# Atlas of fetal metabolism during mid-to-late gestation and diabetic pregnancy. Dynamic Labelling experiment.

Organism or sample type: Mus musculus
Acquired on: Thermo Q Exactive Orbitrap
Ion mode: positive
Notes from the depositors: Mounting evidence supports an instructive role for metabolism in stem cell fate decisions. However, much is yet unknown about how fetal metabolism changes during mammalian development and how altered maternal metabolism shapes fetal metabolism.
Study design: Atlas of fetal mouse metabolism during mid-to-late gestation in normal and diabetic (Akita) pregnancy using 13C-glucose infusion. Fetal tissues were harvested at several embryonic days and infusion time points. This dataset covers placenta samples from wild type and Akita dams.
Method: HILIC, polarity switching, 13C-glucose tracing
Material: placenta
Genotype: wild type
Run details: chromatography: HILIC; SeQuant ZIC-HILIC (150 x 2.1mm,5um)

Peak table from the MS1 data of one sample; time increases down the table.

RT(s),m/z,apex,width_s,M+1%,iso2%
68,178.035,1.7e3,34,-,-
68,96.045,1.6e3,28,-,-
72,350.833,1.1e4,38,-,-
72,456.797,6.3e3,38,-,-
72,392.823,5.7e3,35,-,-
72,458.794,5.2e3,35,-,-
72,496.790,4.7e3,31,-,-
72,604.749,2.6e3,18,-,-
72,514.756,2.4e3,21,-,-
72,331.001,2.1e3,28,-,-
72,300.200,2.0e3,21,-,-
72,126.066,1.9e3,24,-,-
72,378.854,1.6e3,24,-,-
75,91.055,2.4e4,51,-,-
75,80.948,2.0e4,48,-,-
75,82.945,8.5e3,41,-,-
75,390.826,8.4e3,35,-,-
75,186.912,6.4e3,55,-,-
75,314.016,4.2e3,45,-,-
75,354.008,2.2e3,35,-,-
75,169.088,2.0e3,28,-,-
75,255.231,2.0e3,28,-,-
75,136.087,2.0e3,27,-,-
79,112.108,3.2e4,52,7,-
79,286.859,7.6e3,35,-,-
79,178.898,3.9e3,31,-,-
79,408.792,2.7e3,24,-,-
79,144.080,2.5e3,75,-,-
79,668.724,2.3e3,28,-,-
79,482.403,2.0e3,31,-,-
82,226.904,1.9e4,55,-,-
82,284.862,9.5e3,38,-,-
82,292.034,6.7e3,48,-,-
82,180.895,3.3e3,24,-,-
82,410.789,2.8e3,21,-,-
82,269.990,2.7e3,35,-,-
82,244.870,2.6e3,28,-,-
82,246.866,1.9e3,17,-,-
82,450.781,1.7e3,21,-,-
86,352.830,7.4e3,38,-,-
86,562.761,3.8e3,38,-,-
86,294.031,3.0e3,24,-,-
86,245.148,2.2e3,51,-,-
93,385.272,5.8e4,13,-,-
93,112.117,3.8e4,14,-,-
93,212.090,3.5e4,24,-,-
93,112.118,1.4e4,14,-,-
93,112.120,7.9e3,10,-,-
96,788.541,6.6e4,13,-,-
96,887.560,5.0e4,13,-,-
96,112.116,3.8e4,17,-,-
96,214.098,2.3e4,28,-,-
96,240.141,1.3e4,95,-,-
96,384.220,7.9e3,20,-,-
96,228.122,5.9e3,20,-,-
106,137.096,8.3e4,22,-,-
106,165.127,8.2e4,12,-,-
106,112.108,6.6e4,25,-,-
106,754.533,6.6e4,19,-,-
106,281.246,5.0e4,19,-,-
106,86.951,4.6e4,15,-,-
109,151.111,8.3e4,22,-,-
109,179.142,7.7e4,12,-,-
109,97.065,7.1e4,22,-,-
109,84.284,6.1e4,15,-,-
112,170.096,6.0e4,48,-,-
112,279.093,4.6e4,22,-,-
112,211.132,3.6e4,22,-,-
112,353.206,3.4e4,28,-,-
115,313.142,7.4e4,45,-,-
115,217.106,7.0e4,178,-,-
115,112.114,6.9e4,35,-,-
115,169.085,6.1e4,22,-,-
115,383.216,5.7e4,35,-,-
115,83.061,4.1e4,35,-,-
118,314.149,7.6e4,10,-,-
118,205.085,5.7e4,174,-,-
118,141.091,5.4e4,13,-,-
118,186.112,4.0e4,13,-,-
118,183.101,3.7e4,10,-,-
118,85.028,3.3e4,10,-,-
121,135.101,7.9e4,16,-,-
121,156.102,7.4e4,10,-,-
121,167.106,5.6e4,13,-,-
121,234.133,5.3e4,10,-,-
121,239.148,5.2e4,16,-,-
121,91.054,4.6e4,40,-,-
121,313.175,4.6e4,13,-,-
121,122.096,4.3e4,10,-,-
121,144.102,4.0e4,33,-,-
121,174.148,2.9e4,10,-,-
121,195.122,2.0e4,16,-,-
121,213.123,1.8e4,16,-,-
124,288.216,7.9e4,10,-,-
124,286.200,7.5e4,10,-,-
124,193.094,7.4e4,23,-,-
124,176.037,7.3e4,10,-,-
124,212.090,7.2e4,33,-,-
124,190.049,6.6e4,19,-,-
124,184.133,6.3e4,16,-,-
